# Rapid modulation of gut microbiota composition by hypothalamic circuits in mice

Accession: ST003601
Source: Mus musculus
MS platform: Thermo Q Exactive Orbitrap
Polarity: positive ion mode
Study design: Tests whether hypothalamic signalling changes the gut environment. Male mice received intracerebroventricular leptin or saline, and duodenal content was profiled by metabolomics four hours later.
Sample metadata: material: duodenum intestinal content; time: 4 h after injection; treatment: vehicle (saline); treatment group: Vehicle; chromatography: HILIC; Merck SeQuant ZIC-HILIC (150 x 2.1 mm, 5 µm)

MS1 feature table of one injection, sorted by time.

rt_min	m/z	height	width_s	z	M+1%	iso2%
12.77	453.282	3.4e5	13	-	-	-
12.77	248.124	2.7e5	13	-	-	-
12.77	146.092	2.6e5	13	-	-	-
12.77	114.035	2.1e5	19	-	-	-
12.77	140.011	2.0e5	13	-	-	-
12.77	758.570	2.0e5	96	-	-	-
12.77	83.041	2.0e5	19	-	-	-
12.77	98.984	1.6e5	13	-	-	-
12.77	269.149	1.6e5	10	-	-	-
12.77	81.047	1.4e5	54	-	-	-
12.77	142.061	8.9e4	80	-	-	-
12.77	140.071	6.4e4	90	-	-	-
12.77	199.108	5.6e4	83	-	-	-
12.77	355.284	5.5e4	45	-	-	-
12.77	172.097	4.7e4	29	-	-	-
12.77	319.161	4.3e4	13	-	-	-
12.82	360.142	4.9e5	10	-	-	-
12.82	234.108	4.2e5	13	-	-	-
12.82	114.098	2.1e5	102	-	-	-
12.82	113.107	2.0e5	19	-	-	-
12.82	191.103	5.6e4	13	-	-	-
12.82	107.049	5.0e4	42	-	-	-
12.82	787.602	4.6e4	86	-	-	-
12.87	114.062	7.4e5	51	-	-	-
12.93	123.055	1.3e6	32	-	-	-
12.93	177.087	7.9e5	13	-	-	-
12.93	121.065	2.5e5	19	-	-	-
12.93	126.066	8.6e4	86	-	-	-
12.93	262.103	8.0e4	29	-	-	-
12.93	80.037	6.8e4	96	-	-	-
12.93	377.299	3.8e4	19	-	-	-
12.98	74.060	1.8e6	19	-	-	-
12.98	137.046	1.7e6	42	-	-	-
12.98	303.145	1.5e6	13	1	18	5
12.98	207.098	1.3e6	13	1	5	-
12.98	218.114	1.3e6	13	-	-	-
12.98	104.107	9.2e5	48	-	-	-
12.98	169.097	6.0e5	29	1	9	-
12.98	252.144	5.5e5	13	-	-	-
12.98	350.734	4.5e5	16	2	48	-
12.98	114.033	3.3e5	64	-	-	-
12.98	700.461	3.2e5	10	-	-	-
12.98	122.027	1.1e5	77	-	-	-
12.98	156.066	6.2e4	26	-	-	-
12.98	186.981	4.3e4	22	-	-	-
13.03	133.061	1.6e6	13	1	5	-
13.03	266.160	4.1e5	22	-	-	-
13.03	358.208	2.3e5	13	-	-	-
13.03	152.071	2.0e5	38	-	-	-
13.03	343.209	1.5e5	13	-	-	-
13.03	457.275	6.8e4	13	-	-	-
13.03	200.103	5.5e4	26	-	-	-
13.03	199.181	4.4e4	32	-	-	-
13.03	81.034	3.3e4	22	-	-	-
13.09	198.089	2.4e5	13	-	-	-
13.09	517.775	2.0e5	13	-	-	-
13.09	439.266	1.6e5	22	-	-	-
13.09	278.135	1.0e5	26	-	-	-
13.09	136.097	8.1e4	16	-	-	-
13.09	432.280	4.4e4	32	-	-	-
13.14	235.092	1.5e5	19	-	-	-
13.14	114.091	1.4e5	61	-	-	-
13.14	610.539	6.8e4	29	-	-	-
13.14	81.025	6.4e4	45	-	-	-
13.14	167.083	5.3e4	32	-	-	-
13.14	226.012	4.5e4	19	-	-	-
13.14	107.061	4.3e4	13	-	-	-
13.14	223.988	4.3e4	16	-	-	-
13.14	166.123	3.9e4	26	-	-	-
13.19	204.098	4.4e5	13	-	-	-
13.19	142.948	2.5e5	26	-	-	-
13.19	282.118	1.7e5	13	-	-	-
13.19	110.058	1.6e5	26	-	-	-
13.19	430.302	1.0e5	13	-	-	-
13.19	107.967	7.5e4	16	-	-	-
13.19	90.977	7.0e4	16	-	-	-
13.19	240.925	6.0e4	22	-	-	-
13.19	224.113	5.4e4	19	-	-	-
13.19	396.311	5.0e4	26	-	-	-
13.19	183.975	4.7e4	16	-	-	-
13.19	95.056	4.6e4	93	-	-	-
13.19	262.907	4.5e4	16	-	-	-
13.19	97.064	4.3e4	13	-	-	-
13.25	227.125	1.7e6	32	1	9	-
13.25	74.060	1.6e6	16	-	-	-
13.25	79.990	1.4e6	16	-	-	-
13.25	144.982	1.0e6	90	1	4	-
13.25	141.113	1.0e6	45	-	-	-
13.25	248.124	6.6e5	13	-	-	-
13.25	375.223	1.8e5	13	-	-	-
13.25	157.061	1.5e5	26	-	-	-
13.25	106.069	1.2e5	90	-	-	-
13.25	373.314	9.5e4	86	-	-	-
13.25	132.113	9.3e4	45	-	-	-
13.25	170.058	8.7e4	13	-	-	-
13.25	368.229	8.1e4	16	-	-	-
13.25	158.922	7.0e4	26	-	-	-
13.25	114.085	6.9e4	54	-	-	-
13.25	181.988	6.8e4	26	-	-	-
13.25	114.050	6.4e4	29	-	-	-
13.25	634.540	6.1e4	67	-	-	-
13.25	234.956	5.9e4	26	-	-	-
13.25	141.958	5.3e4	48	-	-	-
13.25	68.050	4.8e4	90	-	-	-
13.25	166.098	4.6e4	19	-	-	-
13.25	186.076	4.4e4	19	-	-	-
13.25	100.039	4.3e4	38	-	-	-
13.25	425.337	4.3e4	32	-	-	-
13.25	228.123	3.6e4	42	-	-	-
13.30	114.062	8.2e5	48	-	-	-
13.30	114.072	3.9e5	77	-	-	-
13.30	114.099	3.0e5	61	-	-	-
13.30	121.065	2.8e5	29	-	-	-
13.30	373.281	2.3e5	48	-	-	-
13.30	190.144	1.4e5	51	-	-	-
13.30	137.065	6.0e4	83	-	-	-
13.30	139.095	5.1e4	35	-	-	-
13.30	444.318	4.0e4	19	-	-	-
13.41	131.082	1.8e6	16	-	-	-
13.41	62.060	1.6e6	118	-	-	-
13.41	257.998	1.5e6	10	-	-	-
13.41	258.129	1.4e6	19	-	-	-
13.41	72.081	1.2e6	57	-	-	-
13.41	371.169	1.0e6	19	-	-	-
13.41	258.136	6.6e5	13	-	-	-
13.41	150.077	3.1e5	16	-	-	-
13.41	173.129	2.5e5	16	-	-	-
13.41	83.040	2.4e5	58	-	-	-
13.41	159.113	1.9e5	16	-	-	-
13.41	87.044	1.7e5	32	-	-	-
13.41	103.087	1.6e5	38	-	-	-
13.46	104.107	1.7e6	9	1	5	-
13.46	794.297	1.1e6	13	-	-	-
13.46	98.983	7.2e5	16	-	-	-
13.46	553.168	7.0e5	13	-	-	-
13.46	117.066	6.2e5	19	-	-	-
13.46	166.027	2.8e5	16	-	-	-
13.46	166.062	2.6e5	13	-	-	-
13.46	64.777	2.5e5	13	-	-	-
13.51	258.080	8.7e5	16	-	-	-
13.51	258.133	6.8e5	16	-	-	-
13.51	86.095	4.0e5	9	-	-	-
13.51	258.048	2.0e5	16	-	-	-
13.51	180.102	1.5e5	32	-	-	-
13.51	443.589	1.0e5	16	-	-	-
13.51	114.055	1.0e5	32	-	-	-
13.51	167.084	9.8e4	22	-	-	-
13.51	168.093	6.9e4	25	-	-	-
13.51	780.550	6.1e4	29	-	-	-
13.56	86.071	5.5e5	134	-	-	-
13.56	308.090	5.4e5	19	-	-	-
13.56	258.225	5.0e5	19	-	-	-
13.56	83.040	2.6e5	35	-	-	-
13.56	83.081	1.7e5	16	-	-	-
13.56	224.012	1.1e5	86	-	-	-
13.62	138.103	3.7e5	32	-	-	-
13.62	163.071	3.6e5	13	-	-	-
13.62	60.081	2.9e5	29	-	-	-
13.67	608.089	5.0e5	13	1	19	-
13.67	625.115	4.6e5	16	-	-	-
13.67	387.271	1.8e5	16	-	-	-
13.67	131.120	5.5e4	48	-	-	-
13.67	148.080	4.8e4	23	-	-	-
13.72	275.135	8.4e5	13	-	-	-
13.72	72.081	7.1e5	13	-	-	-
13.72	542.068	6.4e5	16	1	23	-
13.72	269.160	4.9e5	13	-	-	-
13.72	114.073	2.9e5	39	-	-	-
13.72	83.065	1.8e5	48	-	-	-
13.72	182.092	1.6e5	19	-	-	-
13.72	630.070	1.6e5	13	-	-	-
13.72	110.059	1.0e5	64	-	-	-
13.72	138.055	8.8e4	16	-	-	-
13.72	125.107	7.8e4	763	-	-	-
13.72	171.113	6.3e4	48	-	-	-
13.72	377.299	5.9e4	51	-	-	-
13.72	782.568	5.7e4	86	-	-	-
13.72	163.116	4.5e4	13	-	-	-
13.78	123.055	1.5e6	29	1	7	-
13.78	115.063	1.5e6	205	-	-	-
13.78	141.113	9.5e5	93	1	6	-
13.78	88.076	7.8e5	32	-	-	-
13.78	261.119	7.1e5	13	-	-	-
13.78	79.029	6.1e5	32	-	-	-
13.78	142.026	5.5e5	45	-	-	-
13.78	94.053	4.8e5	323	-	-	-
13.78	108.068	4.5e5	233	-	-	-
13.78	160.076	3.8e5	179	-	-	-
13.78	324.059	3.5e5	13	-	-	-
13.78	157.061	2.9e5	55	-	-	-
13.78	148.060	2.9e5	67	-	-	-
13.78	204.087	2.8e5	45	-	-	-
13.78	121.065	2.8e5	22	-	-	-
13.78	220.093	2.6e5	10	-	-	-
13.78	372.224	2.5e5	13	-	-	-
13.78	140.082	1.6e5	220	-	-	-
13.78	613.344	1.6e5	10	-	-	-
13.78	348.070	1.5e5	61	-	-	-
13.78	84.044	1.4e5	192	-	-	-
13.78	190.144	1.3e5	48	-	-	-
